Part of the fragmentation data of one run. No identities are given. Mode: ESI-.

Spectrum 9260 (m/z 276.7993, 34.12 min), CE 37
main peaks, over 10%: m/z 276.7994,126.9051

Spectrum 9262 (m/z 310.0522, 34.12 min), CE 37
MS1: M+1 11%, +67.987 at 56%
main peaks, over 10%: m/z 174.0768,170.0429,160.8372,102.0559

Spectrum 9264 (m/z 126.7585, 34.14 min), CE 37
main peaks, over 10%: m/z 126.9050

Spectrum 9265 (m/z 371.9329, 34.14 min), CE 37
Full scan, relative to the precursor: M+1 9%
main peaks, over 10%: m/z 126.9051
other peaks, up to 10%: m/z 177.2197,145.0217,73.2062

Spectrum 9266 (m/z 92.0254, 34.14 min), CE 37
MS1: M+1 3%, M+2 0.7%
main peaks, over 10%: m/z 84.9213,65.6591,65.0144,51.4297

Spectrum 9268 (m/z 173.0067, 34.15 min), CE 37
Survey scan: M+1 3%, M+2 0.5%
main peaks, over 10%: m/z 154.9476,75.0088

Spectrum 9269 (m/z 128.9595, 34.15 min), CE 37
main peaks, over 10%: m/z 63.2446,54.0551,53.6432

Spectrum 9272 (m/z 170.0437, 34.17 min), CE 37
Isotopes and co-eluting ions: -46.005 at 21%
main peaks, over 10%: m/z 102.0561,72.3532
other peaks, up to 10%: m/z 128.9576,113.9223,111.2976,75.1505,59.8288

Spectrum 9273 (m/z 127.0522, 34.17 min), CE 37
main peaks, over 10%: m/z 126.9051
other peaks, up to 10%: m/z 127.0482

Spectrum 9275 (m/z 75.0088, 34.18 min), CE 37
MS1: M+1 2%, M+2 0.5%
main peaks, over 10%: m/z 75.0088
other peaks, up to 10%: m/z 72.9932

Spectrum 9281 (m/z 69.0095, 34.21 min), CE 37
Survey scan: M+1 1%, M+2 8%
main peaks, over 10%: m/z 69.0095
other peaks, up to 10%: m/z 57.3847,55.7647

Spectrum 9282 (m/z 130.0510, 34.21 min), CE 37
main peaks, over 10%: m/z 101.6006,72.4996,52.1720

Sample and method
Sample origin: Mus musculus
MS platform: Thermo Q Exactive Plus Orbitrap
Preparation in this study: Hepatocytes extracted on dry ice with 80:20 methanol:water, dried, reconstituted in acetonitrile:methanol:water; mixed mode HILICpak VT50 2D column, Q Exactive Plus, negative ESI, full MS 65-975 m/z.
This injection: time: 60 min after glutamine; treatment: 5 mM glutamine resupply after glutamine-free medium; genotype: GLS2 knockout; material: primary hepatocytes; chromatography: Other; HILICpak VT50 2D column (150 mm x 2.0 mm, 5 µm particle size, Shodex, Japan)
Title: GLS2KO vs WT mouse hepatocytes
Repository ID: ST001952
